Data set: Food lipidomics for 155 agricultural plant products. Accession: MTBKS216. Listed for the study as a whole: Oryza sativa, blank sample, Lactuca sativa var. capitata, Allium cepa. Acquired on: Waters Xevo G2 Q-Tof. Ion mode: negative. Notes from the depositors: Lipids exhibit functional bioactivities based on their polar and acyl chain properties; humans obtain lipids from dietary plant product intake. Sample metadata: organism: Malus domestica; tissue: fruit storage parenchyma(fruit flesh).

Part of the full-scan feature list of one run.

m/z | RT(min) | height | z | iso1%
842.583 | 4.33 | 2.4e2 | - | -
693.456 | 4.33 | 2.0e2 | - | -
696.468 | 4.33 | 1.7e2 | - | -
148.052 | 4.33 | 1.4e2 | - | -
322.716 | 4.34 | 2.1e2 | - | -
801.552 | 4.34 | 1.7e2 | - | -
917.562 | 4.35 | 3.7e2 | - | -
795.536 | 4.35 | 3.7e2 | - | -
195.815 | 4.35 | 2.6e2 | - | -
300.206 | 4.35 | 2.1e2 | - | -
137.008 | 4.35 | 1.7e2 | - | -
107.024 | 4.35 | 1.5e2 | - | -
159.975 | 4.35 | 1.3e2 | - | -
197.808 | 4.36 | 3.4e2 | - | -
843.552 | 4.36 | 1.7e2 | - | -
221.904 | 4.36 | 1.4e2 | - | -
886.521 | 4.36 | 1.2e2 | - | -
876.524 | 4.36 | 1.2e2 | - | -
892.580 | 4.36 | 1.1e2 | - | -
142.881 | 4.37 | 3.1e2 | - | -
767.553 | 4.37 | 2.1e2 | - | -
299.202 | 4.37 | 3.2e2 | - | -
871.582 | 4.37 | 3.1e2 | - | -
137.037 | 4.38 | 1.2e2 | - | -
849.601 | 4.38 | 3.7e2 | - | -
884.586 | 4.38 | 2.2e2 | - | -
121.040 | 4.38 | 1.5e2 | - | -
799.559 | 4.38 | 2.9e2 | - | -
101.933 | 4.38 | 2.2e2 | - | -
946.565 | 4.38 | 2.0e2 | - | -
786.604 | 4.38 | 1.4e2 | - | -
324.714 | 4.39 | 1.4e2 | - | -
137.009 | 4.39 | 2.3e2 | - | -
833.640 | 4.39 | 1.6e2 | - | -
841.565 | 4.40 | 3.1e2 | - | -
778.564 | 4.40 | 1.8e2 | - | -
130.041 | 4.40 | 1.6e2 | - | -
141.021 | 4.40 | 1.5e2 | - | -
148.050 | 4.40 | 9.3e1 | - | -
182.840 | 4.40 | 1.9e2 | - | -
123.055 | 4.40 | 1.4e2 | - | -
156.980 | 4.40 | 1.2e2 | - | -
794.538 | 4.41 | 3.1e2 | - | -
146.964 | 4.41 | 1.4e2 | - | -
833.560 | 4.41 | 2.3e2 | - | -
101.930 | 4.41 | 1.2e2 | - | -
855.592 | 4.41 | 3.7e2 | - | -
800.555 | 4.41 | 3.3e2 | - | -
833.600 | 4.41 | 2.8e2 | - | -
697.484 | 4.41 | 2.5e2 | - | -
144.882 | 4.42 | 2.9e2 | - | -
693.452 | 4.42 | 4.1e2 | - | -
779.571 | 4.42 | 1.3e2 | - | -
1006.639 | 4.43 | 4.7e2 | - | -
845.570 | 4.43 | 3.4e2 | - | -
841.576 | 4.43 | 1.7e2 | - | -
1103.629 | 4.43 | 1.6e2 | - | -
107.025 | 4.43 | 1.3e2 | - | -
148.056 | 4.43 | 1.3e2 | - | -
819.565 | 4.43 | 4.7e2 | - | -
818.560 | 4.43 | 4.0e2 | - | -
1260.751 | 4.43 | 2.5e2 | - | -
320.720 | 4.43 | 3.6e2 | - | -
671.472 | 4.43 | 3.3e2 | - | -
106.040 | 4.43 | 1.8e2 | - | -
671.461 | 4.44 | 3.9e2 | - | -
142.880 | 4.44 | 3.1e2 | - | -
855.609 | 4.44 | 2.4e2 | - | -
979.621 | 4.44 | 3.3e2 | - | -
820.560 | 4.44 | 2.2e2 | - | -
992.630 | 4.44 | 1.3e2 | - | -
818.574 | 4.45 | 2.8e2 | - | -
1104.614 | 4.45 | 1.2e2 | - | -
800.546 | 4.45 | 2.4e2 | - | -
324.714 | 4.45 | 1.4e2 | - | -
814.559 | 4.46 | 3.0e2 | - | -
119.024 | 4.46 | 1.1e2 | - | -
833.572 | 4.46 | 4.2e2 | - | -
1006.625 | 4.46 | 3.5e2 | - | -
794.532 | 4.46 | 2.6e2 | - | -
197.808 | 4.46 | 2.1e2 | - | -
698.490 | 4.46 | 1.6e2 | - | -
257.820 | 4.46 | 1.5e2 | - | -
981.621 | 4.46 | 1.6e2 | - | -
991.658 | 4.47 | 3.9e2 | - | -
778.551 | 4.47 | 2.1e2 | - | -
1261.721 | 4.47 | 2.0e2 | - | -
144.924 | 4.47 | 1.1e2 | - | -
717.533 | 4.47 | 2.8e2 | - | -
813.543 | 4.47 | 2.7e2 | - | -
200.855 | 4.47 | 1.9e2 | - | -
224.905 | 4.47 | 9.9e1 | - | -
101.934 | 4.48 | 3.2e2 | - | -
331.951 | 4.48 | 1.1e2 | - | -
322.716 | 4.48 | 3.7e2 | - | -
144.060 | 4.49 | 1.7e2 | - | -
716.520 | 4.49 | 3.0e2 | - | -
159.977 | 4.49 | 2.3e2 | - | -
916.543 | 4.49 | 2.0e2 | - | -
629.869 | 4.49 | 1.5e2 | - | -
833.558 | 4.49 | 1.4e2 | - | -
899.535 | 4.49 | 1.0e2 | - | -
806.573 | 4.50 | 3.0e2 | - | -
812.546 | 4.50 | 2.6e2 | 1 | 78
916.601 | 4.50 | 2.2e2 | - | -
795.548 | 4.50 | 2.0e2 | - | -
219.844 | 4.50 | 1.7e2 | - | -
146.962 | 4.50 | 1.6e2 | - | -
670.449 | 4.50 | 3.3e2 | - | -
1259.751 | 4.50 | 3.3e2 | - | -
107.025 | 4.50 | 2.4e2 | - | -
123.060 | 4.50 | 2.1e2 | - | -
742.547 | 4.50 | 9.2e1 | - | -
144.881 | 4.51 | 3.7e2 | - | -
133.040 | 4.51 | 1.7e2 | - | -
670.461 | 4.51 | 1.6e2 | - | -
629.358 | 4.51 | 2.5e2 | - | -
134.041 | 4.51 | 2.5e2 | - | -
142.881 | 4.52 | 3.6e2 | - | -
891.563 | 4.52 | 1.2e2 | - | -
692.437 | 4.52 | 3.4e2 | - | -
843.569 | 4.52 | 9.6e1 | - | -
916.526 | 4.53 | 2.7e2 | - | -
197.805 | 4.53 | 2.2e2 | - | -
833.571 | 4.53 | 1.1e2 | - | -
817.572 | 4.53 | 3.6e2 | - | -
231.927 | 4.53 | 2.7e2 | - | -
318.725 | 4.53 | 1.7e2 | - | -
912.514 | 4.54 | 4.4e2 | - | -
794.544 | 4.54 | 3.1e2 | - | -
891.585 | 4.54 | 1.3e2 | - | -
820.563 | 4.55 | 2.2e2 | - | -
915.481 | 4.55 | 1.3e2 | - | -
854.523 | 4.55 | 1.9e2 | - | -
694.453 | 4.55 | 1.5e2 | - | -
219.839 | 4.55 | 1.1e2 | - | -
899.538 | 4.56 | 2.6e2 | - | -
922.644 | 4.56 | 1.8e2 | - | -
844.576 | 4.56 | 1.7e2 | - | -
1262.745 | 4.56 | 1.6e2 | - | -
806.593 | 4.56 | 1.0e2 | - | -
331.951 | 4.56 | 1.0e2 | - | -
136.053 | 4.56 | 2.3e2 | - | -
102.932 | 4.56 | 1.3e2 | - | -
691.446 | 4.57 | 3.6e2 | - | -
1261.739 | 4.57 | 1.8e2 | - | -
200.852 | 4.57 | 1.1e2 | - | -
697.470 | 4.58 | 2.1e2 | - | -
197.813 | 4.58 | 2.8e2 | - | -
318.722 | 4.59 | 1.7e2 | - | -
629.867 | 4.59 | 1.6e2 | - | -
130.040 | 4.59 | 1.5e2 | - | -
299.195 | 4.59 | 1.3e2 | - | -
800.623 | 4.59 | 3.3e2 | - | -
671.463 | 4.59 | 3.0e2 | - | -
159.977 | 4.59 | 1.5e2 | - | -
793.540 | 4.59 | 3.0e2 | - | -
1260.718 | 4.59 | 2.0e2 | 1 | 103
813.548 | 4.59 | 1.5e2 | - | -
918.584 | 4.60 | 4.1e2 | - | -
842.460 | 4.60 | 3.4e2 | - | -
195.810 | 4.60 | 2.9e2 | - | -
899.602 | 4.60 | 2.9e2 | - | -
864.621 | 4.60 | 1.6e2 | - | -
820.566 | 4.60 | 2.9e2 | 1 | 79
134.018 | 4.60 | 1.8e2 | - | -
300.209 | 4.60 | 1.1e2 | - | -
823.560 | 4.61 | 1.5e2 | - | -
863.618 | 4.61 | 3.8e2 | - | -
898.555 | 4.61 | 2.4e2 | - | -
819.557 | 4.61 | 2.1e2 | - | -
324.715 | 4.61 | 1.5e2 | - | -
1529.103 | 4.61 | 1.4e2 | - | -
898.590 | 4.61 | 2.3e2 | - | -
812.534 | 4.62 | 2.1e2 | - | -
286.753 | 4.63 | 3.2e2 | - | -
299.200 | 4.63 | 2.9e2 | - | -
876.568 | 4.63 | 2.2e2 | - | -
696.462 | 4.63 | 2.4e2 | - | -
629.368 | 4.63 | 2.3e2 | 2 | 111
121.043 | 4.64 | 1.5e2 | - | -
142.038 | 4.64 | 1.2e2 | - | -
806.554 | 4.65 | 1.4e2 | - | -
107.027 | 4.66 | 4.1e2 | - | -
144.883 | 4.66 | 3.7e2 | - | -
299.205 | 4.66 | 2.6e2 | - | -
794.532 | 4.66 | 1.1e2 | - | -
768.551 | 4.67 | 3.2e2 | - | -
982.478 | 4.67 | 9.5e1 | - | -
197.809 | 4.68 | 3.8e2 | - | -
195.810 | 4.68 | 2.7e2 | - | -
890.574 | 4.68 | 2.6e2 | - | -
367.353 | 4.68 | 2.1e2 | - | -
123.059 | 4.68 | 1.6e2 | - | -
142.880 | 4.68 | 1.2e2 | - | -
133.041 | 4.68 | 1.1e2 | - | -
697.472 | 4.68 | 3.0e2 | - | -
144.926 | 4.68 | 2.7e2 | - | -
842.465 | 4.68 | 1.9e2 | - | -
845.567 | 4.68 | 1.1e2 | - | -
134.020 | 4.69 | 4.5e2 | - | -
1260.727 | 4.69 | 3.1e2 | - | -
919.604 | 4.69 | 2.8e2 | - | -
898.575 | 4.69 | 2.6e2 | - | -
162.839 | 4.69 | 1.1e2 | - | -
101.931 | 4.69 | 4.2e2 | - | -
600.523 | 4.69 | 3.2e2 | - | -
822.555 | 4.69 | 3.1e2 | - | -
121.040 | 4.69 | 1.2e2 | - | -
694.450 | 4.69 | 1.2e2 | - | -
992.538 | 4.69 | 9.2e1 | - | -
191.020 | 4.69 | 9.0e1 | - | -
122.032 | 4.70 | 9.5e1 | - | -
916.559 | 4.70 | 9.3e1 | - | -
768.557 | 4.70 | 3.6e2 | - | -
148.053 | 4.70 | 1.8e2 | - | -
804.577 | 4.71 | 2.4e2 | - | -
856.588 | 4.71 | 1.3e2 | - | -
693.453 | 4.71 | 2.7e2 | - | -
257.819 | 4.71 | 2.6e2 | - | -
827.563 | 4.71 | 2.5e2 | - | -
159.979 | 4.71 | 2.1e2 | - | -
669.438 | 4.71 | 4.1e2 | - | -
792.526 | 4.71 | 1.5e2 | - | -
826.573 | 4.72 | 3.6e2 | - | -
1259.729 | 4.72 | 3.7e2 | - | -
841.580 | 4.73 | 4.2e2 | - | -
968.507 | 4.73 | 2.4e2 | - | -
221.837 | 4.73 | 1.3e2 | - | -
146.963 | 4.73 | 1.0e2 | - | -
219.841 | 4.74 | 2.6e2 | - | -
106.041 | 4.74 | 2.5e2 | - | -
714.521 | 4.74 | 1.4e2 | - | -
122.036 | 4.74 | 1.1e2 | - | -
123.020 | 4.74 | 1.0e2 | - | -
670.462 | 4.74 | 3.4e2 | - | -
195.807 | 4.74 | 9.9e1 | - | -
694.443 | 4.75 | 4.0e2 | - | -
136.051 | 4.75 | 2.6e2 | - | -
945.567 | 4.75 | 1.5e2 | - | -
826.556 | 4.75 | 4.1e2 | - | -
774.606 | 4.75 | 2.5e2 | - | -
142.886 | 4.75 | 2.0e2 | - | -
119.026 | 4.76 | 4.0e2 | - | -
142.879 | 4.76 | 1.7e2 | - | -
847.592 | 4.76 | 3.9e2 | - | -
927.564 | 4.76 | 2.9e2 | - | -
123.058 | 4.76 | 2.0e2 | - | -
842.571 | 4.76 | 1.3e2 | - | -
742.546 | 4.76 | 3.6e2 | - | -
144.927 | 4.76 | 2.0e2 | - | -
898.580 | 4.76 | 1.8e2 | - | -
121.042 | 4.77 | 2.2e2 | - | -
1259.738 | 4.78 | 4.4e2 | - | -
671.468 | 4.78 | 4.2e2 | - | -
696.475 | 4.78 | 3.0e2 | - | -
159.977 | 4.78 | 1.8e2 | - | -
324.713 | 4.78 | 1.3e2 | - | -
882.549 | 4.78 | 3.1e2 | - | -
829.572 | 4.79 | 4.7e2 | - | -
191.022 | 4.79 | 1.7e2 | - | -
693.443 | 4.79 | 4.3e2 | - | -
841.570 | 4.79 | 4.0e2 | - | -
169.876 | 4.79 | 1.6e2 | - | -
821.564 | 4.79 | 1.6e2 | - | -
827.549 | 4.79 | 1.2e2 | - | -
944.605 | 4.79 | 3.1e2 | - | -
1261.746 | 4.79 | 2.1e2 | - | -
1032.589 | 4.79 | 1.7e2 | - | -
768.555 | 4.80 | 4.2e2 | - | -
863.667 | 4.80 | 3.8e2 | - | -
940.532 | 4.80 | 2.2e2 | - | -
692.432 | 4.80 | 2.2e2 | - | -
890.643 | 4.80 | 1.4e2 | - | -
951.674 | 4.80 | 1.3e2 | - | -
322.716 | 4.81 | 3.6e2 | - | -
903.653 | 4.81 | 1.9e2 | - | -
670.462 | 4.81 | 1.4e2 | - | -
137.007 | 4.81 | 1.4e2 | - | -
817.575 | 4.82 | 1.6e2 | - | -
956.535 | 4.82 | 1.3e2 | - | -
227.934 | 4.82 | 1.2e2 | - | -
992.494 | 4.83 | 4.7e2 | - | -
854.616 | 4.83 | 2.5e2 | - | -
874.664 | 4.83 | 2.2e2 | - | -
970.633 | 4.83 | 1.4e2 | - | -
769.555 | 4.84 | 1.6e2 | - | -
905.661 | 4.84 | 1.6e2 | - | -
938.559 | 4.84 | 1.5e2 | - | -
856.616 | 4.84 | 1.3e2 | - | -
933.579 | 4.84 | 3.8e2 | - | -
932.585 | 4.84 | 3.3e2 | - | -
918.626 | 4.84 | 3.1e2 | - | -
299.199 | 4.84 | 3.0e2 | - | -
286.751 | 4.84 | 1.3e2 | - | -
137.036 | 4.84 | 1.0e2 | - | -
144.884 | 4.85 | 2.0e2 | - | -
169.052 | 4.86 | 1.4e2 | - | -
977.615 | 4.86 | 1.3e2 | - | -
130.041 | 4.86 | 1.2e2 | - | -
826.556 | 4.86 | 2.8e2 | - | -
916.547 | 4.86 | 2.4e2 | - | -
144.923 | 4.86 | 1.4e2 | - | -
832.587 | 4.86 | 1.2e2 | - | -
840.584 | 4.86 | 2.8e2 | - | -
324.706 | 4.86 | 2.0e2 | - | -
124.050 | 4.86 | 1.6e2 | - | -
692.436 | 4.87 | 2.4e2 | - | -
1034.646 | 4.87 | 2.0e2 | - | -
116.931 | 4.87 | 1.5e2 | - | -
944.594 | 4.87 | 2.6e2 | - | -
847.585 | 4.87 | 2.5e2 | - | -
148.050 | 4.87 | 2.5e2 | - | -
697.475 | 4.87 | 2.1e2 | - | -
107.021 | 4.87 | 1.8e2 | - | -
200.863 | 4.88 | 1.7e2 | - | -
119.026 | 4.88 | 1.2e2 | - | -
975.613 | 4.88 | 4.4e2 | - | -
918.587 | 4.88 | 3.2e2 | - | -
844.601 | 4.88 | 2.3e2 | - | -
115.001 | 4.89 | 4.1e2 | - | -
840.573 | 4.89 | 3.3e2 | - | -
142.883 | 4.89 | 2.4e2 | - | -
820.536 | 4.89 | 1.5e2 | - | -
754.427 | 4.89 | 1.2e2 | - | -
696.471 | 4.89 | 3.2e2 | - | -
101.939 | 4.90 | 1.5e2 | - | -
146.965 | 4.90 | 1.6e2 | - | -
1035.669 | 4.90 | 1.2e2 | - | -
693.454 | 4.91 | 3.0e2 | - | -
671.468 | 4.91 | 3.9e2 | - | -
844.615 | 4.91 | 3.2e2 | - | -
670.445 | 4.91 | 1.7e2 | - | -
159.979 | 4.91 | 1.5e2 | - | -
691.431 | 4.91 | 4.1e2 | - | -
219.840 | 4.91 | 3.2e2 | - | -
1262.748 | 4.91 | 1.8e2 | - | -
226.899 | 4.91 | 1.8e2 | - | -
888.675 | 4.92 | 3.6e2 | - | -
1260.715 | 4.92 | 2.1e2 | - | -
714.496 | 4.92 | 1.6e2 | - | -
815.564 | 4.92 | 3.2e2 | - | -
803.576 | 4.92 | 2.2e2 | - | -
199.808 | 4.92 | 8.9e1 | - | -
116.929 | 4.93 | 1.7e2 | - | -
692.440 | 4.93 | 1.7e2 | - | -
160.842 | 4.94 | 1.7e2 | - | -
159.975 | 4.94 | 1.6e2 | - | -
124.049 | 4.94 | 1.1e2 | - | -
673.476 | 4.94 | 1.1e2 | - | -
1259.732 | 4.95 | 2.7e2 | - | -
144.927 | 4.95 | 1.5e2 | - | -
134.895 | 4.95 | 2.2e2 | - | -
1260.755 | 4.95 | 1.7e2 | - | -
257.825 | 4.96 | 2.3e2 | - | -
106.040 | 4.96 | 1.6e2 | - | -
221.842 | 4.96 | 1.2e2 | - | -
820.566 | 4.96 | 2.4e2 | - | -
976.645 | 4.96 | 2.1e2 | - | -
227.940 | 4.96 | 1.4e2 | - | -
861.628 | 4.96 | 1.0e2 | - | -
697.475 | 4.96 | 3.9e2 | - | -
956.625 | 4.96 | 2.3e2 | - | -
828.580 | 4.96 | 2.0e2 | - | -
110.037 | 4.96 | 1.4e2 | - | -
857.615 | 4.96 | 1.3e2 | - | -
134.017 | 4.96 | 1.1e2 | - | -
859.612 | 4.97 | 4.6e2 | - | -
814.555 | 4.97 | 4.2e2 | - | -
834.597 | 4.98 | 2.9e2 | - | -
200.860 | 4.98 | 2.7e2 | - | -
693.453 | 4.98 | 2.4e2 | - | -
940.566 | 4.98 | 1.8e2 | - | -
863.663 | 4.98 | 1.6e2 | - | -
812.540 | 4.98 | 1.2e2 | - | -
859.627 | 4.99 | 2.8e2 | 1 | 60
852.632 | 4.99 | 2.6e2 | - | -
107.025 | 4.99 | 2.5e2 | - | -
815.552 | 4.99 | 1.8e2 | - | -
796.622 | 4.99 | 1.7e2 | - | -
182.835 | 4.99 | 1.1e2 | - | -
123.055 | 4.99 | 2.9e2 | - | -
119.027 | 4.99 | 2.5e2 | - | -
157.932 | 4.99 | 1.4e2 | - | -
144.882 | 5.00 | 4.6e2 | - | -
826.565 | 5.00 | 3.0e2 | - | -
696.454 | 5.00 | 3.0e2 | - | -
137.010 | 5.00 | 2.3e2 | - | -
833.618 | 5.00 | 2.2e2 | - | -
679.527 | 5.00 | 1.4e2 | - | -
864.545 | 5.00 | 1.0e2 | - | -
669.455 | 5.01 | 4.2e2 | - | -
102.936 | 5.02 | 3.2e2 | - | -
106.044 | 5.02 | 2.9e2 | - | -
199.804 | 5.02 | 2.2e2 | - | -
195.814 | 5.02 | 2.0e2 | - | -
888.672 | 5.02 | 2.1e2 | - | -
804.567 | 5.02 | 1.3e2 | - | -
227.928 | 5.02 | 1.3e2 | - | -
830.597 | 5.03 | 4.1e2 | - | -
